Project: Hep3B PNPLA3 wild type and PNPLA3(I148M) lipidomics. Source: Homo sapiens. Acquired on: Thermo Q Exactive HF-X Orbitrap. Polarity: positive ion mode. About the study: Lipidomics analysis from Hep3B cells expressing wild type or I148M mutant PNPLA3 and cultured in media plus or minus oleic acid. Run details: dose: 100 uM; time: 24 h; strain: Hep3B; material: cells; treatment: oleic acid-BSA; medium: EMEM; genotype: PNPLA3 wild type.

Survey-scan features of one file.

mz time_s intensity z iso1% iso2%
738.6485 796 5.9e5 - - -
1542.1440 796 5.6e5 - - -
1568.1571 796 5.3e5 - - -
840.5749 797 1.6e6 - - -
794.6039 797 1.4e6 - - -
660.5561 797 1.3e6 - - -
786.9997 797 5.5e5 - - -
1482.9041 798 1.4e6 1 81 53
1148.7662 798 1.1e6 1 80 -
796.0760 798 5.1e5 - - -
824.5561 799 3.4e6 - - -
809.6495 799 2.6e6 1 45 -
876.5697 799 8.4e5 - - -
842.5881 799 7.7e5 1 43 -
633.5723 799 6.9e5 - - -
779.5639 800 2.0e6 - - -
831.6400 800 9.2e5 1 67 -
841.5783 800 8.1e5 - - -
795.6079 800 7.9e5 - - -
809.0833 800 6.0e5 - - -
716.5523 800 7.4e5 - - -
208.0392 800 5.5e5 - - -
631.5656 801 7.1e6 1 43 -
908.6216 801 6.6e6 1 55 15
891.5950 801 2.4e6 1 56 24
913.5771 801 1.0e6 1 52 -
820.6179 801 8.5e5 - - -
786.4903 801 7.7e5 - - -
918.5404 801 5.3e5 - - -
772.6410 801 5.2e5 - - -
830.6378 802 1.9e6 - - -
730.6615 802 5.3e5 - - -
802.5765 802 5.3e5 - - -
1279.8247 803 2.3e6 1 69 34
805.5785 803 6.0e5 - - -
756.5528 804 6.3e6 1 49 -
745.6563 804 1.8e6 - - -
571.4606 804 8.6e5 - - -
818.6061 805 3.0e6 - - -
1106.7548 805 1.6e6 1 81 27
1027.9122 805 1.3e6 1 66 -
829.6779 805 9.6e5 1 59 -
724.6048 806 1.1e6 1 33 -
741.5420 806 5.4e5 1 68 -
1103.9399 807 1.5e6 1 73 -
759.6363 807 9.1e5 - - -
563.4642 808 5.3e6 1 34 7
819.6080 808 1.8e6 - - -
579.4380 808 1.6e6 1 34 -
1309.8365 808 7.8e5 1 55 -
745.6217 809 6.1e6 1 46 13
1129.9553 809 4.7e6 1 76 27
806.5683 809 2.7e6 1 60 -
558.5091 809 2.0e6 1 36 -
523.4721 809 1.0e6 - - -
1349.0586 809 9.8e5 1 88 -
986.7127 809 8.4e5 - - -
1375.0742 809 7.5e5 1 74 55
799.6000 809 6.4e5 - - -
285.2422 810 4.4e6 1 17 -
848.6182 810 5.8e5 - - -
605.4539 811 6.9e6 1 40 14
680.4800 811 1.6e6 - - -
537.5352 811 1.5e6 - - -
1102.7231 811 5.6e5 1 64 -
549.4873 812 6.4e6 1 34 8
1171.9460 812 1.1e6 1 60 -
1151.0144 812 9.1e5 1 96 -
639.4955 813 6.4e6 1 48 12
1080.7397 813 3.3e6 1 62 25
1205.9870 813 1.3e6 1 63 -
688.5507 813 1.2e6 1 52 -
672.5253 813 9.6e5 - - -
850.6312 813 7.0e5 - - -
1097.7671 813 6.5e5 1 60 -
820.5835 814 5.0e6 1 51 -
750.5914 814 4.5e6 1 24 -
655.4691 814 2.3e6 1 34 31
723.5104 814 7.0e5 1 59 -
818.5679 814 5.6e5 - - -
1232.0021 815 2.2e6 1 97 40
934.6372 815 7.4e5 - - -
618.5162 815 5.1e5 - - -
1253.8078 816 5.3e5 - - -
681.4849 817 7.2e6 1 46 18
643.5292 817 4.8e6 1 50 11
361.2734 817 1.6e6 1 24 -
863.6344 817 1.6e6 - - -
780.5523 817 1.0e6 1 61 -
841.6413 817 7.0e5 - - -
1518.1469 817 5.7e5 - - -
655.5651 817 5.6e5 - - -
1308.0356 817 5.1e5 1 79 -
1258.0186 818 3.0e6 1 71 38
797.6536 818 2.5e6 - - -
524.5400 818 1.8e6 1 47 -
625.5192 818 7.1e5 - - -
338.3414 818 6.7e5 - - -
617.5500 818 6.7e5 1 58 -
287.2367 818 6.7e5 - - -
